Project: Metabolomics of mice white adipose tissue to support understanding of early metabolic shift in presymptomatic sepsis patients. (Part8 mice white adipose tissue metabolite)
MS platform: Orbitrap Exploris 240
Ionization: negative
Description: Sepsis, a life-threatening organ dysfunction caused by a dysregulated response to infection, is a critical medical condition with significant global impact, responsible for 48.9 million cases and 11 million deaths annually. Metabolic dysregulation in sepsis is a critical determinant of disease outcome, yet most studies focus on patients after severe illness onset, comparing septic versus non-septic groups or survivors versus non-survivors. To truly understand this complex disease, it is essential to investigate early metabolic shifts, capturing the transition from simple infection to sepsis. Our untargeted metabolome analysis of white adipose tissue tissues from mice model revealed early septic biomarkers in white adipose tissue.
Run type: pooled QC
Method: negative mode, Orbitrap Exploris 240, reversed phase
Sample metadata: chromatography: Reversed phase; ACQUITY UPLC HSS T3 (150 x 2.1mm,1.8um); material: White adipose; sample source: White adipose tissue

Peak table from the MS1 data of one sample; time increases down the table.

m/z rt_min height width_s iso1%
216.870 7.92 3.9e4 8 -
756.741 7.92 3.5e4 18 -
443.949 7.93 1.3e5 3 -
624.707 7.93 3.6e4 26 -
119.908 7.94 2.1e5 11 -
186.904 7.94 1.1e5 3 -
219.951 7.94 1.0e5 11 -
163.897 7.94 1.0e5 5 -
200.859 7.94 8.1e4 6 -
121.905 7.94 6.4e4 9 -
127.942 7.94 5.2e4 15 -
624.755 7.94 5.0e4 74 -
295.882 7.94 4.4e4 61 -
114.949 7.94 4.0e4 41 -
174.951 7.94 3.8e4 12 -
341.179 7.94 3.7e4 4 -
338.873 7.94 3.7e4 5 -
171.947 7.94 3.3e4 4 -
173.876 7.94 3.2e4 9 -
533.774 7.95 9.7e4 54 -
556.765 7.95 6.4e4 38 -
346.863 7.95 4.4e4 39 -
384.874 7.95 3.9e4 3 -
321.872 7.95 3.7e4 25 -
790.695 7.95 3.5e4 14 -
239.067 7.96 9.8e4 4 -
384.861 7.96 6.7e4 86 -
190.933 7.96 6.3e4 24 -
669.749 7.96 5.7e4 26 -
738.766 7.96 3.6e4 14 -
390.872 7.96 3.5e4 19 -
793.691 7.96 3.3e4 16 -
418.041 7.97 1.1e5 3 -
223.134 7.97 9.6e4 3 -
180.067 7.97 9.4e4 2 -
325.833 7.97 7.2e4 60 -
211.134 7.97 5.9e4 3 -
453.787 7.97 5.9e4 37 -
349.903 7.97 5.7e4 7 -
420.038 7.97 5.5e4 3 -
747.692 7.97 5.4e4 41 -
517.780 7.97 4.3e4 27 -
106.944 7.97 4.1e4 11 -
766.695 7.97 3.8e4 22 -
145.935 7.97 3.4e4 10 -
248.922 7.97 3.2e4 9 -
554.720 7.98 7.3e4 37 -
226.966 7.98 7.2e4 92 -
860.678 7.98 4.6e4 9 -
278.890 7.98 3.8e4 14 -
102.934 7.99 1.1e5 7 -
435.206 7.99 8.2e4 6 -
474.781 7.99 4.4e4 56 -
678.797 7.99 4.1e4 24 -
158.939 7.99 4.1e4 46 -
188.888 7.99 3.3e4 7 -
223.901 8.00 1.1e5 25 -
205.014 8.00 6.6e4 63 -
530.792 8.00 4.3e4 48 -
417.849 8.00 3.2e4 31 -
195.139 8.01 9.6e4 3 -
478.777 8.01 6.4e4 80 -
163.978 8.01 5.3e4 63 -
544.818 8.01 4.8e4 63 -
327.906 8.01 3.9e4 46 -
394.818 8.01 3.3e4 16 -
462.805 8.03 9.3e4 88 -
160.893 8.03 3.6e4 10 -
463.967 8.04 1.6e5 8 32
446.161 8.04 5.3e4 62 -
474.192 8.04 4.4e4 55 -
498.785 8.04 4.1e4 10 -
437.222 8.04 3.9e4 3 -
344.864 8.04 3.6e4 6 -
421.956 8.05 1.7e5 3 -
401.993 8.05 1.5e5 3 -
416.008 8.05 1.2e5 3 -
686.752 8.05 1.0e5 78 -
194.082 8.05 7.7e4 3 -
534.781 8.05 5.9e4 37 -
203.074 8.05 3.5e4 8 -
591.763 8.05 3.3e4 4 -
243.160 8.06 1.8e5 3 -
146.931 8.06 5.9e4 46 -
276.874 8.06 5.0e4 54 -
477.779 8.06 4.4e4 8 -
508.874 8.06 3.9e4 29 -
672.781 8.06 3.8e4 14 -
407.879 8.06 3.5e4 9 -
253.919 8.07 1.8e5 71 -
219.950 8.07 8.5e4 14 -
548.091 8.07 7.7e4 3 -
170.910 8.07 7.3e4 64 -
406.847 8.07 6.8e4 84 -
178.904 8.07 4.5e4 47 -
660.824 8.07 4.1e4 11 -
608.809 8.08 1.3e5 79 -
310.931 8.08 8.0e4 68 -
263.866 8.08 3.8e4 17 -
542.822 8.09 1.0e5 80 -
487.994 8.09 8.3e4 5 -
294.880 8.09 5.1e4 64 -
326.188 8.09 4.3e4 16 -
159.008 8.09 3.2e4 6 -
414.851 8.09 3.2e4 29 -
197.890 8.10 1.5e5 70 -
616.768 8.10 4.4e4 16 -
249.153 8.10 4.3e4 3 -
488.778 8.10 3.5e4 6 -
403.849 8.10 3.3e4 20 -
334.010 8.11 1.9e5 3 -
344.038 8.11 1.6e5 3 -
382.012 8.11 1.2e5 3 -
362.049 8.11 1.2e5 3 -
227.165 8.11 1.1e5 3 -
338.022 8.11 9.9e4 4 -
324.881 8.11 5.5e4 54 -
325.996 8.11 5.4e4 3 -
394.085 8.12 9.7e4 3 -
338.873 8.12 3.7e4 45 -
384.057 8.12 3.6e4 3 -
411.306 8.13 2.0e5 3 -
457.311 8.13 1.2e5 3 -
223.901 8.13 9.1e4 6 -
556.228 8.13 8.7e4 3 -
194.082 8.13 3.5e4 3 -
136.902 8.15 6.5e4 57 -
617.768 8.16 3.9e4 28 -
539.825 8.16 3.5e4 17 -
384.874 8.16 3.5e4 8 -
100.953 8.16 3.3e4 7 -
194.924 8.17 6.1e4 74 -
93.909 8.17 5.8e4 39 -
294.869 8.17 4.6e4 43 -
117.000 8.17 4.4e4 33 -
524.775 8.17 4.3e4 35 -
131.944 8.17 3.9e4 22 -
744.784 8.17 3.6e4 26 -
274.960 8.17 3.4e4 5 -
476.776 8.18 2.0e5 80 -
266.896 8.18 4.7e4 16 -
102.957 8.18 3.8e4 3 -
556.720 8.18 3.4e4 7 -
576.862 8.18 3.3e4 22 -
238.858 8.19 4.7e4 66 -
186.934 8.19 3.7e4 13 -
265.148 8.19 3.7e4 5 -
598.778 8.19 3.2e4 5 -
608.736 8.19 3.2e4 20 -
242.944 8.20 1.6e5 64 -
174.908 8.20 7.7e4 58 -
302.874 8.20 4.2e4 3 -
355.850 8.20 4.0e4 29 -
463.890 8.20 3.3e4 12 -
349.836 8.21 1.8e5 60 -
223.901 8.21 1.0e5 5 -
488.829 8.21 8.2e4 57 -
724.703 8.21 5.4e4 28 -
295.137 8.21 4.7e4 5 -
306.908 8.21 3.8e4 61 -
320.834 8.21 3.3e4 11 -
690.750 8.22 4.6e4 41 -
203.074 8.22 4.1e4 8 -
312.172 8.22 3.5e4 10 -
128.871 8.22 3.3e4 9 -
792.690 8.23 1.0e5 67 -
103.920 8.23 5.3e4 63 -
489.825 8.23 4.9e4 58 -
327.906 8.23 3.8e4 13 -
557.813 8.23 3.6e4 20 -
330.899 8.23 3.4e4 20 -
176.949 8.23 3.4e4 10 -
219.951 8.24 8.8e4 12 -
657.749 8.24 4.3e4 34 -
324.908 8.24 3.4e4 10 -
456.861 8.25 1.4e5 69 -
602.792 8.25 1.1e5 56 -
325.907 8.25 4.9e4 68 -
237.873 8.25 4.0e4 22 -
414.851 8.25 3.4e4 11 -
520.269 8.26 1.2e5 3 -
443.831 8.26 1.1e5 82 -
223.901 8.26 9.7e4 4 -
210.867 8.26 7.6e4 41 -
339.807 8.26 5.8e4 58 -
155.897 8.26 5.1e4 47 -
860.677 8.26 4.0e4 16 -
756.740 8.26 3.8e4 24 -
172.909 8.26 3.7e4 31 -
223.951 8.26 3.3e4 7 -
174.865 8.26 3.2e4 17 -
464.163 8.26 3.2e4 10 -
444.022 8.28 1.6e5 3 -
429.048 8.28 1.2e5 3 -
437.944 8.28 1.1e5 3 -
474.991 8.28 1.0e5 3 -
328.904 8.28 1.0e5 78 -
502.009 8.28 9.2e4 3 -
445.977 8.28 8.9e4 3 -
451.966 8.28 8.8e4 3 -
